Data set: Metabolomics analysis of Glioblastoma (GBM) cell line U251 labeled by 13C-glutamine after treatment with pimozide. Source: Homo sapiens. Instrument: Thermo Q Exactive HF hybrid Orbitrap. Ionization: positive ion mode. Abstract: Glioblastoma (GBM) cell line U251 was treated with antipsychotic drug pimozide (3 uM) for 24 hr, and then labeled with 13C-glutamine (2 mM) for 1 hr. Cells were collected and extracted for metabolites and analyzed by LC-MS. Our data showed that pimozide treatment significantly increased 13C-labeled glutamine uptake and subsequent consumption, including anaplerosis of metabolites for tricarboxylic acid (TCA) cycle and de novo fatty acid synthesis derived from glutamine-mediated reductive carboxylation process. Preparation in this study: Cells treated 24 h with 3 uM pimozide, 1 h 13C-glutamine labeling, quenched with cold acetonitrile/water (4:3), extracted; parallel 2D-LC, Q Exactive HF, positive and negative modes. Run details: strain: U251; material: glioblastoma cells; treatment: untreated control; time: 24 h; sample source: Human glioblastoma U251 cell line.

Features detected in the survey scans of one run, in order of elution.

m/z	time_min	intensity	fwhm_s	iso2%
121.101	17.18	2.5e5	10	-
323.146	17.18	2.4e5	4	-
279.156	17.19	2.8e5	7	-
274.201	17.20	1.6e5	6	-
277.141	17.22	2.9e5	3	-
246.169	17.24	1.7e5	9	-
260.185	17.26	3.8e5	8	-
276.156	17.26	1.8e5	2	-
271.202	17.26	7.6e5	2	4
254.174	17.27	5.6e5	4	-
200.164	17.27	3.8e5	3	-
327.140	17.27	2.1e5	4	-
299.184	17.29	1.5e5	6	-
321.166	17.29	1.8e5	8	-
232.190	17.30	2.4e5	2	-
214.180	17.30	6.4e5	6	-
236.162	17.30	3.6e5	6	-
339.140	17.30	1.5e5	3	-
334.185	17.31	2.1e5	3	-
193.122	17.31	1.6e5	5	-
228.159	17.32	4.9e5	3	-
209.153	17.34	1.9e5	6	-
261.109	17.34	1.6e5	3	-
248.147	17.34	1.6e5	5	-
265.141	17.35	2.2e5	11	-
243.158	17.36	1.6e5	10	-
280.175	17.39	5.2e5	4	-
101.059	17.39	1.8e5	6	-
353.192	17.40	2.1e5	2	-
442.336	17.40	1.5e5	7	-
191.164	17.43	1.1e6	4	-
300.180	17.43	5.9e5	5	-
239.164	17.43	4.0e5	4	-
223.132	17.43	2.8e5	4	-
305.135	17.43	1.7e5	4	-
208.190	17.43	1.5e5	3	-
115.111	17.43	1.4e5	4	-
183.138	17.43	1.4e5	6	-
158.154	17.44	3.9e5	4	-
327.140	17.45	6.0e5	6	-
343.114	17.45	2.1e5	6	-
285.203	17.46	3.9e5	2	-
297.169	17.47	2.0e5	4	-
321.166	17.48	1.4e5	6	-
462.234	17.48	1.4e5	2	-
172.169	17.49	2.5e5	3	-
241.143	17.49	1.6e5	4	-
286.164	17.50	1.8e5	4	-
187.126	17.50	8.3e5	3	4
322.185	17.50	5.7e5	2	-
336.201	17.50	1.8e5	4	-
341.156	17.50	1.7e5	6	-
269.174	17.51	2.2e5	6	-
368.263	17.51	4.2e5	5	-
219.174	17.53	1.0e6	7	-
272.185	17.53	2.8e5	3	-
332.188	17.54	8.4e5	6	-
220.177	17.54	1.7e5	7	-
351.177	17.54	1.9e5	5	-
325.199	17.55	1.5e5	4	-
237.148	17.56	3.1e5	6	-
401.178	17.57	3.1e5	4	-
309.167	17.58	1.5e5	34	-
304.175	17.58	1.9e5	6	-
265.177	17.59	1.5e5	6	-
167.143	17.60	5.7e5	3	-
123.117	17.60	2.5e5	5	-
207.135	17.60	2.2e5	3	-
169.122	17.60	2.2e5	6	-
185.153	17.60	6.6e5	3	-
239.127	17.61	8.6e5	3	-
163.075	17.61	5.9e5	4	-
235.180	17.61	5.3e5	3	-
218.154	17.61	1.7e5	3	-
227.164	17.63	2.0e5	4	-
121.101	17.64	8.4e5	3	-
139.111	17.64	4.1e5	3	-
199.180	17.64	2.5e5	2	-
203.143	17.64	2.5e5	3	-
181.122	17.64	8.4e5	3	-
163.111	17.64	1.6e5	3	-
221.153	17.65	1.1e6	3	-
246.169	17.65	2.0e5	4	-
222.169	17.67	8.6e5	3	-
87.044	17.67	9.0e5	3	-
227.125	17.67	5.1e5	2	-
271.190	17.67	4.5e5	6	-
288.216	17.67	4.2e5	6	-
337.198	17.67	1.4e5	3	-
237.147	17.70	2.9e5	5	-
285.169	17.70	2.3e5	3	-
380.227	17.70	1.7e5	5	-
307.096	17.71	1.5e5	2	-
385.183	17.71	3.9e5	6	-
293.172	17.72	7.1e5	6	-
316.211	17.72	1.5e5	14	-
235.191	17.72	1.6e5	2	-
255.159	17.73	3.4e5	4	-
277.141	17.73	1.4e5	4	-
149.023	17.74	2.8e5	3	-
242.174	17.74	1.7e5	4	-
251.127	17.74	5.5e5	3	-
223.169	17.75	4.0e5	3	-
311.146	17.75	2.3e5	4	-
233.117	17.75	1.6e5	4	-
163.111	17.76	2.2e5	3	-
343.294	17.80	1.8e5	2	-
276.180	17.80	1.6e5	3	-
296.242	17.81	1.7e5	2	-
272.184	17.82	2.4e5	12	-
307.151	17.83	1.6e5	5	-
225.148	17.84	2.1e5	5	-
268.188	17.84	1.8e5	6	-
255.195	17.86	2.0e5	3	-
266.151	17.86	4.3e5	6	-
193.158	17.86	2.2e5	6	-
175.148	17.86	1.4e5	6	-
211.169	17.86	2.2e5	6	-
340.268	17.86	3.1e5	2	-
243.099	17.88	1.7e5	2	-
109.101	17.90	4.8e5	4	-
217.179	17.90	1.5e5	2	-
274.201	17.92	7.5e5	3	-
292.175	17.92	1.6e5	2	-
257.174	17.92	1.5e5	4	-
272.185	17.93	3.3e5	3	-
158.154	17.93	7.1e5	4	-
163.111	17.95	3.1e5	3	-
279.093	17.95	2.7e5	2	-
221.153	17.95	6.9e5	3	-
297.181	17.96	5.3e5	2	-
274.274	17.96	3.7e5	6	-
309.209	17.96	2.2e5	5	-
260.167	17.96	2.0e5	10	-
290.268	17.99	2.5e5	5	-
240.195	17.99	1.8e5	2	-
204.138	18.00	3.5e5	2	-
353.229	18.01	1.5e5	5	-
272.221	18.04	2.9e5	2	-
183.138	18.05	1.7e5	6	-
236.164	18.06	1.1e6	3	-
216.922	18.06	3.1e5	315	-
197.117	18.06	1.6e5	4	-
281.173	18.07	2.1e5	16	-
92.037	18.07	1.8e5	3	-
310.200	18.08	2.0e5	2	-
332.182	18.08	1.4e5	2	-
249.112	18.08	2.0e5	7	-
338.217	18.08	1.7e5	4	-
231.195	18.11	5.9e5	2	-
145.122	18.11	5.1e5	2	-
127.112	18.11	4.8e5	2	-
253.177	18.11	4.3e5	3	-
265.143	18.11	1.6e5	2	-
295.189	18.11	1.9e5	13	-
277.140	18.12	5.3e5	2	-
286.201	18.12	2.7e5	4	-
141.091	18.12	2.5e5	3	-
299.122	18.12	2.2e5	2	-
300.217	18.12	1.7e5	3	-
293.114	18.12	1.4e5	2	-
284.185	18.12	2.0e5	3	-
181.122	18.13	2.7e5	4	-
263.164	18.14	6.2e5	3	-
186.221	18.16	6.6e5	15	-
251.163	18.16	1.6e5	8	-
267.195	18.17	2.6e5	3	-
318.190	18.18	2.7e5	5	-
369.188	18.18	1.4e5	4	-
225.148	18.18	1.1e6	3	-
282.206	18.19	7.4e5	3	-
199.169	18.20	3.9e5	3	-
283.190	18.24	2.8e5	6	-
266.232	18.24	5.2e5	4	-
271.188	18.25	2.9e5	4	-
342.190	18.26	1.5e5	2	-
241.179	18.27	4.0e5	6	-
258.206	18.27	2.1e5	5	-
137.096	18.27	2.0e5	5	-
197.117	18.27	4.0e5	3	-
233.174	18.27	2.6e5	2	-
346.221	18.27	2.4e5	7	-
156.120	18.30	1.5e5	20	-
299.182	18.31	8.4e5	2	-
171.138	18.31	6.3e5	2	-
277.200	18.31	7.3e5	2	-
183.138	18.36	2.0e5	3	-
302.195	18.36	2.3e5	4	-
267.194	18.41	1.4e5	5	-
198.185	18.43	2.2e5	3	-
235.132	18.45	1.1e6	5	-
274.201	18.45	3.4e5	5	-
253.179	18.46	5.2e5	10	-
223.096	18.48	2.6e5	3	-
149.023	18.48	4.1e5	3	-
177.054	18.48	2.9e5	2	-
277.200	18.48	1.4e5	2	-
294.227	18.49	2.9e5	2	-
299.182	18.49	2.2e5	3	-
171.138	18.49	1.4e5	3	-
338.252	18.52	1.8e5	2	-
217.122	18.52	1.8e5	3	-
237.148	18.56	1.6e5	3	-
99.512	18.56	1.8e5	35	-
108.517	18.56	1.6e5	15	-
197.153	18.57	5.9e5	2	-
121.101	18.57	2.8e5	3	-
139.112	18.57	2.1e5	3	-
327.007	18.58	9.1e5	4	-
331.001	18.58	2.6e5	4	11
329.004	18.60	8.2e5	4	-
311.183	18.63	2.5e5	3	-
249.148	18.63	1.6e5	3	-
209.153	18.63	1.1e6	3	-
179.106	18.63	2.6e5	3	-
183.138	18.64	2.0e5	4	-
210.157	18.64	1.5e5	2	-
196.169	18.65	4.1e5	2	-
413.057	18.65	2.8e5	3	-
272.221	18.67	9.7e5	3	-
237.184	18.67	6.1e5	4	-
277.177	18.67	3.9e5	4	-
300.252	18.67	1.5e5	5	-
407.300	18.70	4.5e5	2	-
434.311	18.70	2.9e5	2	-
362.216	18.70	1.7e5	8	-
199.001	18.71	4.3e5	94	-
768.533	18.71	2.4e5	1	-
157.974	18.71	2.3e5	69	-
139.988	18.71	2.1e5	33	-
423.294	18.71	2.1e5	2	-
228.195	18.71	4.3e5	3	-
74.096	18.72	3.1e5	1	-
210.185	18.72	2.1e5	2	-
184.985	18.72	2.2e5	98	-
200.996	18.72	1.7e5	90	-
270.315	18.72	1.5e5	3	-
409.174	18.72	6.4e5	2	-
387.192	18.72	4.7e5	2	-
309.205	18.72	3.5e5	4	-
404.219	18.72	2.5e5	2	-
344.243	18.73	1.5e5	3	-
269.209	18.74	2.9e5	3	-
186.185	18.74	1.9e5	3	-
282.205	18.75	1.4e5	3	-
208.169	18.75	1.7e5	3	-
235.167	18.75	1.4e5	8	-
213.184	18.75	7.9e5	3	-
230.211	18.76	1.8e5	3	-
318.278	18.76	1.4e5	9	-
346.221	18.76	1.8e5	3	-
437.192	18.83	2.4e5	3	-
311.182	18.83	2.2e5	3	-
231.137	18.83	1.7e5	3	-
432.236	18.83	6.5e5	3	5
415.211	18.83	2.7e5	3	-
230.247	18.84	4.0e5	11	-
256.226	18.84	1.6e5	4	-
113.059	18.84	8.2e5	3	-
323.145	18.84	7.0e5	3	-
301.164	18.84	7.9e5	3	-
279.194	18.85	1.7e5	4	-
200.237	18.90	2.1e5	16	-
297.205	18.95	1.6e5	3	-
328.211	18.95	1.4e5	3	-
241.177	18.96	3.3e5	3	-
219.195	18.96	2.4e5	3	-
313.236	18.97	2.4e5	4	-
330.263	18.98	1.5e5	5	-
335.218	18.98	4.6e5	4	-
280.248	18.99	2.8e5	2	-
253.179	19.00	1.9e5	3	-
263.221	19.00	1.8e5	2	-
225.185	19.01	2.8e5	4	-
269.172	19.01	5.0e5	3	-
308.243	19.02	1.9e5	2	-
313.198	19.03	1.9e5	2	-
197.153	19.03	1.8e5	7	-
307.224	19.04	1.6e5	4	-
326.195	19.06	1.6e5	2	-
251.164	19.06	2.0e5	6	-
310.201	19.06	1.1e6	2	2
198.185	19.08	3.2e5	3	-
111.020	19.12	1.7e5	15	-
332.279	19.12	3.5e5	2	-
337.234	19.12	2.5e5	3	-
383.167	19.13	1.7e5	4	-
265.216	19.14	1.8e5	2	-
191.179	19.15	3.4e5	3	-
283.226	19.15	2.1e5	3	-
272.258	19.15	2.7e5	3	-
195.101	19.16	2.8e5	3	-
376.305	19.18	1.8e5	3	-
298.200	19.22	3.7e5	2	-
337.104	19.24	8.2e5	2	-
149.059	19.24	1.7e5	2	-
332.148	19.24	1.7e5	2	-
298.346	19.25	2.3e5	3	-
92.037	19.25	2.0e5	3	-
307.188	19.28	1.7e5	8	-
200.201	19.29	2.1e5	3	-
378.211	19.31	1.9e5	2	-
214.216	19.39	3.1e5	2	-
303.154	19.44	2.1e5	2	-
145.122	19.44	1.6e5	3	-
289.237	19.44	1.9e5	3	-
228.268	19.44	3.6e5	18	-
269.163	19.47	1.7e5	2	-
317.268	19.48	2.3e5	2	-
253.179	19.48	1.6e5	4	-
283.226	19.49	1.9e5	19	-
149.023	19.50	2.5e5	3	-
251.127	19.50	2.5e5	2	-
229.169	19.51	1.6e5	28	-
332.330	19.52	9.5e5	5	4
255.193	19.53	1.5e5	4	-
294.263	19.55	1.9e5	3	-
241.216	19.57	2.5e5	3	-
295.226	19.57	3.4e5	3	-
309.205	19.59	2.6e5	5	-
236.222	19.60	3.7e5	2	-
219.195	19.61	4.9e5	2	-
200.201	19.61	9.3e5	2	-
325.200	19.62	2.5e5	2	-
327.077	19.66	1.1e6	2	3
372.135	19.66	2.2e5	2	-
344.104	19.66	2.1e5	2	-
349.059	19.66	1.7e5	2	-
496.339	19.69	6.4e5	2	6
98.984	19.76	2.5e5	2	-
289.153	19.76	1.9e5	2	-
258.279	19.76	1.5e5	14	-
319.224	19.79	5.1e5	3	-
314.268	19.79	4.9e5	3	-
342.299	19.79	2.1e5	3	-
214.216	19.80	3.1e5	2	-
347.124	19.82	4.4e5	2	-
207.116	19.82	2.8e5	2	-
370.200	19.82	2.1e5	2	-
179.085	19.82	1.7e5	2	-
342.169	19.82	1.7e5	2	-
255.243	19.84	1.5e5	2	-
235.169	19.88	4.8e5	2	-
109.101	19.90	3.4e5	4	-
303.252	19.90	2.1e5	3	-
365.135	19.91	3.4e5	2	-
249.184	19.91	3.2e5	2	-
522.355	19.93	2.8e5	3	-
322.237	19.95	4.9e5	2	-
221.117	19.95	3.8e5	2	-
315.135	19.95	1.5e5	2	-
360.361	19.97	2.0e5	7	-
255.231	19.97	3.0e5	3	-
277.213	19.97	1.5e5	4	-
200.201	19.99	6.1e5	3	-
377.265	19.99	1.4e5	6	-
284.331	20.03	1.7e5	18	-
221.153	20.06	9.2e5	3	-
343.153	20.07	6.3e5	5	-
163.075	20.07	6.2e5	5	-
269.208	20.07	2.8e5	3	-
247.226	20.07	1.7e5	2	-
308.279	20.07	6.0e5	3	-
360.180	20.07	4.9e5	5	-
291.252	20.08	2.7e5	3	-
399.249	20.08	5.9e5	2	4
322.294	20.08	5.6e5	4	-
267.231	20.08	3.1e5	3	-
305.268	20.08	2.5e5	3	-
352.305	20.08	1.7e5	4	-
356.278	20.12	1.1e6	2	4
91.054	20.12	7.2e5	2	-
205.086	20.12	5.1e5	2	-
444.331	20.12	2.7e5	2	-
361.234	20.12	2.5e5	2	-
358.200	20.12	6.7e5	2	4
400.305	20.12	3.6e5	2	-
214.216	20.13	9.1e5	2	-
74.096	20.15	4.4e5	139	-
261.242	20.15	1.7e5	3	-
283.224	20.15	1.8e5	5	-
314.304	20.27	1.5e5	2	-
286.273	20.27	8.6e5	3	-
430.913	20.27	2.7e5	69	-
158.964	20.28	3.9e5	92	-
240.967	20.28	2.4e5	82	-
162.907	20.28	1.6e5	109	-
205.086	20.29	7.5e5	2	-
362.925	20.29	3.7e5	81	-
294.938	20.29	2.6e5	81	-
235.169	20.36	2.1e5	2	-
310.183	20.38	1.6e5	2	-
242.284	20.41	2.1e5	23	-
270.242	20.43	5.6e5	3	-
252.232	20.43	2.6e5	3	-
312.362	20.45	2.1e5	18	-
351.213	20.45	2.7e5	2	-
355.245	20.45	2.4e5	2	-
346.258	20.45	1.5e5	2	-
350.289	20.45	2.4e5	2	-
